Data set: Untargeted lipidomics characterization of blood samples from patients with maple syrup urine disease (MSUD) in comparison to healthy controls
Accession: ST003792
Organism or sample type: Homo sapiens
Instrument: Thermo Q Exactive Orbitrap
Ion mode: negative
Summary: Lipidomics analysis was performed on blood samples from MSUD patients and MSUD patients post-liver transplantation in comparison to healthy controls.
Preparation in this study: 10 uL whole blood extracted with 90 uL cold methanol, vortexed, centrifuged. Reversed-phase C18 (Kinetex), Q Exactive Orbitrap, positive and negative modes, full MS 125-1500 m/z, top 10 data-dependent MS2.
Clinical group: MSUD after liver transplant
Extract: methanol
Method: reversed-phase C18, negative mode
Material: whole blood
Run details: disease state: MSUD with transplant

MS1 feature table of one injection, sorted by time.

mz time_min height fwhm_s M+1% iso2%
301.2174 0.71 7.2e3 8 - -
270.2521 0.72 1.2e4 17 - -
164.8946 0.72 1.1e4 41 - -
243.1602 0.72 7.7e3 4 - -
215.1649 0.72 7.4e3 9 - -
255.2467 0.72 9.6e3 5 - -
218.1296 0.72 8.9e3 18 - -
246.1355 0.72 8.8e3 19 - -
209.1040 0.72 8.2e3 7 - -
221.1213 0.72 8.2e3 2 - -
265.1308 0.72 8.0e3 5 - -
204.9035 0.72 7.6e3 4 - -
159.0554 0.73 8.2e3 5 - -
203.0821 0.73 7.3e3 3 - -
267.1352 0.73 6.7e3 4 - -
498.2892 0.74 1.1e4 3 - -
149.0346 0.74 9.1e3 22 - -
263.1515 0.75 1.5e4 36 - -
151.0614 0.75 7.9e3 4 - -
271.1194 0.75 6.6e3 4 - -
298.9319 0.75 6.6e3 7 - -
162.8924 0.76 2.5e4 45 - -
198.0879 0.76 1.5e4 27 - -
173.0712 0.76 1.1e4 21 - -
254.1511 0.76 1.1e4 11 - -
277.1670 0.76 1.0e4 15 - -
145.0760 0.76 9.4e3 28 - -
215.1034 0.76 9.1e3 22 - -
310.1775 0.76 8.1e3 22 - -
216.0885 0.76 8.1e3 4 - -
414.2943 0.76 7.0e3 3 - -
267.1141 0.76 1.1e5 9 19 -
283.1106 0.76 1.8e4 4 - -
159.0139 0.76 1.7e4 65 - -
156.8938 0.76 1.6e4 41 - -
204.0774 0.76 1.3e4 34 - -
155.0452 0.76 1.2e4 35 - -
150.0743 0.76 1.0e4 29 - -
294.1462 0.76 9.5e3 18 - -
227.1027 0.76 9.3e3 3 - -
211.0722 0.76 9.2e3 6 - -
180.9227 0.76 8.5e3 5 - -
255.2467 0.76 8.4e3 6 - -
198.0959 0.76 8.1e3 14 - -
253.1559 0.76 6.3e3 4 - -
248.0800 0.77 1.3e5 13 31 -
134.8934 0.77 1.0e5 80 - -
497.1678 0.77 7.0e4 15 34 -
131.0353 0.77 3.2e4 16 - -
137.0344 0.77 2.6e4 44 - -
169.0610 0.77 2.4e4 46 - -
264.1355 0.77 1.5e4 31 - -
240.1353 0.77 1.4e4 37 - -
172.0615 0.77 9.7e3 15 - -
202.0720 0.77 8.8e3 40 - -
191.1013 0.77 8.4e3 15 - -
132.0653 0.77 8.4e3 25 - -
201.0876 0.77 7.5e3 9 - -
133.0758 0.77 7.0e3 6 - -
390.3125 0.77 6.6e3 3 - -
143.0451 0.78 1.5e5 48 - -
192.1136 0.78 3.9e4 40 - -
145.0510 0.78 3.7e4 19 - -
235.1198 0.78 1.8e4 19 - -
216.1139 0.78 1.1e4 37 - -
198.0774 0.78 1.1e4 40 - -
161.8931 0.78 1.1e4 32 - -
150.0298 0.78 1.1e4 22 - -
245.1506 0.78 9.8e3 42 - -
289.1302 0.78 8.4e3 4 - -
279.1463 0.78 8.3e3 4 - -
199.0721 0.78 7.3e3 3 - -
282.2441 0.78 6.7e3 10 - -
447.1347 0.79 3.2e4 8 - -
256.1205 0.79 9.6e3 7 - -
255.1244 0.79 8.6e3 2 - -
158.0352 0.79 8.0e3 22 - -
142.0399 0.79 6.8e3 2 - -
235.1451 0.79 5.9e3 3 - -
202.9869 0.79 8.2e3 6 - -
178.0614 0.80 2.1e4 38 - -
251.1150 0.80 1.1e4 29 - -
282.1460 0.80 9.1e3 15 - -
139.0752 0.80 7.3e3 3 - -
249.0778 0.81 1.4e4 15 - -
184.1084 0.81 9.2e3 14 - -
277.1305 0.81 7.4e3 7 - -
183.1383 0.81 1.2e4 25 - -
140.0454 0.81 1.0e4 21 - -
209.1040 0.81 8.6e3 6 - -
311.2231 0.82 8.0e4 18 22 -
221.1041 0.82 1.7e4 32 - -
449.1504 0.82 1.6e4 8 - -
190.0616 0.82 1.1e4 26 - -
212.1117 0.82 1.0e4 28 - -
167.1181 0.82 9.4e3 18 - -
218.1042 0.82 8.4e3 9 - -
177.0854 0.82 8.4e3 2 - -
260.1405 0.82 8.3e3 11 - -
178.9593 0.82 8.0e3 7 - -
188.1285 0.82 8.0e3 2 - -
611.2509 0.82 7.2e3 3 - -
181.1087 0.82 6.9e3 4 - -
127.0864 0.83 9.8e4 43 - -
125.0707 0.83 6.8e4 41 12 -
187.0091 0.83 3.3e4 104 - -
165.1024 0.83 2.6e4 45 - -
232.1200 0.83 9.7e3 9 - -
198.1242 0.83 7.4e3 4 - -
167.0453 0.83 7.3e3 8 - -
129.0180 0.83 7.0e3 3 - -
135.8936 0.83 1.2e4 37 - -
152.0900 0.83 1.2e4 16 - -
233.1406 0.83 7.9e3 11 - -
215.1649 0.83 7.1e3 3 - -
212.0933 0.83 6.5e3 3 - -
258.1358 0.84 1.0e4 20 - -
298.9318 0.84 8.4e3 4 - -
214.1083 0.84 7.7e3 16 - -
193.0863 0.84 6.6e3 5 - -
219.0508 0.84 6.0e3 4 - -
228.1603 0.85 9.6e3 18 - -
136.8904 0.85 3.5e4 72 - -
194.0816 0.85 2.3e4 8 - -
172.1415 0.85 1.6e4 10 - -
206.1294 0.85 1.0e4 18 - -
221.1212 0.85 8.0e3 3 - -
265.1308 0.85 8.0e3 4 - -
297.0474 0.85 7.3e3 3 - -
203.0821 0.85 6.7e3 7 - -
368.9768 0.86 8.8e4 4 9 -
412.9668 0.86 6.1e4 5 - -
144.0484 0.86 8.7e3 17 - -
204.9400 0.86 7.1e3 6 - -
140.0341 0.87 8.7e3 32 - -
241.1557 0.87 8.3e3 7 - -
219.1136 0.87 8.3e3 4 - -
226.1446 0.87 8.2e3 9 - -
178.9594 0.87 8.0e3 9 - -
159.0554 0.87 6.1e3 4 - -
167.0453 0.87 7.6e3 10 - -
267.1353 0.87 6.0e3 4 - -
279.1463 0.88 7.6e3 3 - -
216.0885 0.88 7.4e3 4 - -
187.1080 0.88 7.0e3 3 - -
171.1381 0.89 1.4e5 26 - -
255.2463 0.89 9.5e3 8 - -
271.9988 0.89 7.4e3 4 - -
286.9342 0.89 6.3e3 5 - -
271.1666 0.90 9.6e3 10 - -
132.9222 0.92 8.0e3 27 - -
612.1473 0.92 6.7e3 3 - -
137.0232 0.92 6.7e3 5 - -
153.0296 0.92 6.6e3 5 - -
176.0458 0.92 6.0e3 5 - -
195.1385 0.93 8.8e3 6 - -
224.0855 0.93 7.8e3 3 - -
176.9802 0.93 6.7e3 5 - -
255.2466 0.93 9.2e3 5 - -
255.1243 0.93 8.9e3 10 - -
271.1191 0.94 8.6e3 11 - -
223.1337 0.95 2.1e4 9 - -
131.0352 0.95 1.5e4 8 - -
222.0770 0.95 1.4e4 8 - -
182.1179 0.95 9.7e3 45 - -
152.0343 0.95 7.2e3 5 - -
365.0317 0.95 7.1e3 4 - -
232.1198 0.95 5.9e3 3 - -
135.0301 0.95 5.7e3 4 - -
285.9896 0.95 5.6e3 2 - -
327.1355 0.95 1.5e4 7 - -
214.1527 0.95 7.1e3 5 - -
182.9205 0.95 5.8e3 2 - -
267.1717 0.96 7.0e3 3 - -
225.1494 0.96 6.8e3 2 - -
305.1618 0.96 6.3e3 7 - -
159.0554 0.97 5.8e3 8 - -
165.0548 0.97 5.6e3 4 - -
207.0771 0.97 5.6e3 3 - -
134.8638 0.97 7.1e3 11 - -
186.1573 0.97 6.4e3 7 - -
288.1819 0.98 8.2e3 7 - -
345.2438 0.98 8.1e3 5 - -
298.2471 0.98 7.3e3 8 - -
174.0765 0.98 7.0e3 14 - -
188.1285 0.98 6.0e3 10 - -
335.2233 0.99 1.5e4 10 - -
255.2462 1.00 1.0e4 5 - -
309.2074 1.00 9.2e3 8 - -
322.1774 1.00 7.8e3 5 - -
215.1034 1.00 6.8e3 5 - -
200.0926 1.00 6.7e3 9 - -
224.0272 1.01 4.8e4 8 - -
207.1385 1.01 1.9e4 6 - -
241.1557 1.01 7.4e3 4 - -
240.0584 1.01 3.2e4 8 - -
241.0564 1.01 2.5e4 9 - -
255.0879 1.01 1.6e4 13 - -
511.1826 1.01 9.9e3 10 - -
219.0507 1.01 6.2e3 3 - -
289.1299 1.01 5.7e3 6 - -
295.1088 1.02 8.7e3 5 - -
255.2218 1.02 8.6e3 8 - -
240.9683 1.02 8.2e3 45 - -
176.9802 1.02 6.4e3 4 - -
195.1020 1.03 6.4e3 23 - -
238.1085 1.03 6.1e3 6 - -
431.3165 1.04 8.3e3 3 - -
281.2405 1.04 8.2e3 4 - -
376.9877 1.04 6.3e3 3 - -
735.3970 1.05 1.4e4 5 - -
201.1490 1.05 5.3e3 3 - -
208.9497 1.06 1.2e4 79 - -
158.0894 1.06 6.6e3 6 - -
198.0879 1.06 6.2e3 3 - -
337.2380 1.06 5.7e3 3 - -
249.1495 1.07 1.1e4 8 - -
161.8931 1.07 5.9e3 7 - -
297.1245 1.07 1.0e4 5 - -
196.0973 1.07 8.2e3 6 - -
267.1716 1.07 8.0e3 4 - -
150.0743 1.07 6.4e3 8 - -
331.1766 1.07 6.1e3 4 - -
570.3416 1.08 3.0e4 5 30 -
226.1447 1.08 6.7e3 13 - -
151.0696 1.08 6.6e3 4 - -
260.9632 1.09 7.2e3 29 - -
144.0484 1.09 6.2e3 7 - -
361.0108 1.09 6.0e3 4 - -
262.9553 1.10 7.3e3 23 - -
273.0982 1.10 6.6e3 11 - -
143.9903 1.11 1.6e4 53 - -
155.0452 1.11 7.7e3 10 - -
391.2858 1.11 5.3e4 4 26 -
222.0882 1.11 8.5e3 4 - -
140.0341 1.11 7.4e3 11 - -
463.0105 1.11 6.2e3 5 - -
271.1666 1.11 5.9e3 6 - -
174.1127 1.11 5.4e3 4 - -
158.0449 1.11 4.9e3 3 - -
228.1603 1.12 8.4e3 44 - -
288.1819 1.12 7.4e3 5 - -
283.1917 1.12 6.5e3 14 - -
177.0912 1.12 5.5e3 8 - -
231.1430 1.12 5.3e3 3 - -
171.0140 1.12 4.8e3 3 - -
152.0342 1.13 7.8e3 47 - -
219.0507 1.13 7.4e3 6 - -
289.1666 1.13 6.0e3 4 - -
283.2283 1.14 6.1e3 3 - -
224.0855 1.14 6.9e3 7 - -
296.1617 1.14 4.9e3 5 - -
289.1296 1.14 4.3e3 3 - -
392.9767 1.15 1.3e4 4 - -
201.0210 1.15 1.1e4 4 - -
337.2385 1.15 1.0e4 8 - -
447.1343 1.15 9.4e3 48 - -
258.1792 1.15 8.2e3 5 - -
476.9789 1.15 7.2e3 3 - -
179.0705 1.15 5.6e3 7 - -
133.0130 1.15 4.9e3 4 - -
347.2594 1.16 1.4e4 5 - -
978.8457 1.16 6.5e3 2 - -
285.1345 1.16 5.3e3 7 - -
398.9820 1.16 7.2e3 24 - -
954.8335 1.16 6.6e3 4 - -
255.1603 1.16 6.5e3 3 - -
158.0894 1.17 7.8e3 9 - -
463.2701 1.17 7.2e3 3 - -
212.1117 1.17 6.4e3 9 - -
284.0302 1.18 6.4e3 6 - -
148.0757 1.18 6.0e3 16 - -
532.2682 1.18 5.8e3 7 - -
186.1209 1.18 5.0e3 5 - -
449.2549 1.19 8.1e4 4 30 -
462.9638 1.20 2.2e4 3 - -
418.9737 1.20 2.1e4 3 - -
293.1761 1.20 5.9e3 4 - -
201.1490 1.21 8.7e3 29 - -
147.0440 1.21 5.9e3 7 - -
256.1999 1.21 5.0e3 4 - -
267.1141 1.21 9.8e4 8 17 -
297.1247 1.21 1.8e4 5 - -
361.0110 1.21 7.3e3 4 - -
204.9400 1.21 7.1e3 6 - -
161.8931 1.21 5.3e3 9 - -
376.9876 1.22 6.3e3 8 - -
346.1775 1.23 8.3e3 4 - -
277.1445 1.23 8.0e3 35 - -
165.0912 1.23 6.2e3 4 - -
288.1818 1.23 5.8e3 10 - -
200.0924 1.23 5.7e3 5 - -
309.2073 1.23 5.5e3 3 - -
144.0735 1.23 5.3e3 4 - -
281.2408 1.23 1.0e4 9 - -
469.0291 1.23 8.7e3 13 - -
226.1446 1.23 6.2e3 12 - -
143.0814 1.23 6.1e3 2 - -
377.9855 1.24 7.1e3 6 - -
339.2541 1.24 5.6e3 2 - -
125.0343 1.24 5.4e3 5 - -
178.9593 1.24 5.3e3 11 - -
365.0318 1.25 1.1e4 63 - -
188.1285 1.25 5.8e3 6 - -
253.1808 1.25 5.6e3 4 - -
285.1710 1.25 5.5e3 4 - -
285.0263 1.25 5.2e3 4 - -
594.3413 1.25 1.1e4 4 - -
195.9051 1.25 1.1e4 66 - -
257.2123 1.25 5.1e3 3 - -
175.0869 1.25 5.0e3 5 - -
583.2568 1.26 6.3e4 4 40 -
350.2104 1.26 5.4e4 5 19 -
197.1540 1.26 1.2e4 14 - -
194.0816 1.26 5.9e3 5 - -
155.0452 1.26 5.5e3 7 - -
252.1355 1.26 5.4e3 4 - -
359.0149 1.26 5.4e3 5 - -
325.1197 1.27 1.3e4 5 - -
482.2544 1.27 9.6e3 15 - -
211.1700 1.27 7.2e3 23 - -
282.9577 1.27 7.0e3 9 - -
297.2799 1.27 5.6e3 3 - -
193.0863 1.27 5.0e3 15 - -
401.3024 1.28 2.2e4 5 - -
313.1561 1.28 1.2e4 4 - -
283.1375 1.28 9.0e3 4 - -
204.9399 1.28 7.1e3 4 - -
207.0505 1.28 6.8e3 3 - -
162.0186 1.28 5.9e3 3 - -
492.2733 1.29 1.3e4 6 - -
329.0305 1.29 6.1e3 8 - -
153.0547 1.29 5.2e3 4 - -
141.0546 1.29 8.3e3 21 - -
335.2230 1.29 6.6e3 4 - -
229.1807 1.29 6.1e3 13 - -
224.0855 1.29 5.7e3 7 - -
445.1866 1.29 5.6e3 6 - -
431.3165 1.30 1.4e4 4 - -
317.9768 1.30 1.3e4 74 - -
593.1226 1.30 7.1e3 17 - -
251.2017 1.30 6.2e3 5 - -
143.0814 1.30 5.7e3 5 - -
245.1503 1.30 4.8e3 4 - -
174.9538 1.30 4.7e3 5 - -
371.2440 1.31 6.1e3 8 - -
165.0548 1.31 6.1e3 13 - -
252.1355 1.31 5.5e3 4 - -
341.1508 1.32 1.3e4 3 - -
243.1965 1.32 9.9e3 22 - -
255.2469 1.32 9.7e3 11 - -
282.2442 1.32 9.4e3 25 - -
177.0396 1.32 6.5e3 4 - -
271.1554 1.32 6.1e3 10 - -
154.1056 1.32 5.8e3 3 - -
158.0893 1.32 5.6e3 12 - -
161.0810 1.32 5.0e3 6 - -
212.1117 1.33 6.3e3 4 - -
164.8945 1.33 5.4e3 8 - -
608.2395 1.34 7.1e3 2 - -
361.0108 1.34 6.2e3 4 - -
293.1762 1.34 5.6e3 5 - -
653.5359 1.34 5.2e3 4 - -
221.9577 1.35 7.4e3 5 - -
146.0447 1.35 6.5e3 7 - -
339.2542 1.35 1.3e4 5 - -
429.1918 1.35 8.5e3 12 - -
201.0173 1.35 7.8e3 14 - -
489.2134 1.36 1.6e4 11 - -
179.0705 1.36 6.5e3 6 - -
132.9222 1.37 6.4e3 17 - -
498.2844 1.37 1.7e4 3 - -
197.0814 1.37 6.9e3 17 - -
329.2336 1.37 5.8e3 10 - -
186.1209 1.37 5.8e3 12 - -
459.2031 1.38 1.7e4 3 - -
392.9769 1.38 1.3e4 3 - -
231.1242 1.38 6.5e3 5 - -
429.2861 1.38 5.8e3 4 - -
463.0113 1.38 5.4e3 3 - -
169.0497 1.38 5.3e3 4 - -
359.0150 1.38 4.5e3 8 - -
534.9847 1.39 4.1e4 3 - -
506.9896 1.39 2.9e4 4 - -
297.1248 1.39 2.0e4 3 - -
442.9937 1.39 1.6e4 3 - -
432.1930 1.39 1.3e4 2 - -
343.0373 1.39 1.1e4 45 - -
346.9933 1.39 4.9e3 2 - -
167.1433 1.39 5.6e3 4 - -
465.2860 1.40 3.7e4 3 28 -
257.2123 1.40 5.6e3 6 - -
202.0717 1.40 5.6e3 11 - -
315.1454 1.40 5.4e3 5 - -
351.2543 1.40 5.3e3 10 - -
234.1579 1.40 5.1e3 3 - -
376.9882 1.40 4.4e3 2 - -
194.9051 1.41 5.5e4 77 - -
351.1638 1.41 1.8e4 3 - -
201.0210 1.41 1.2e4 6 - -
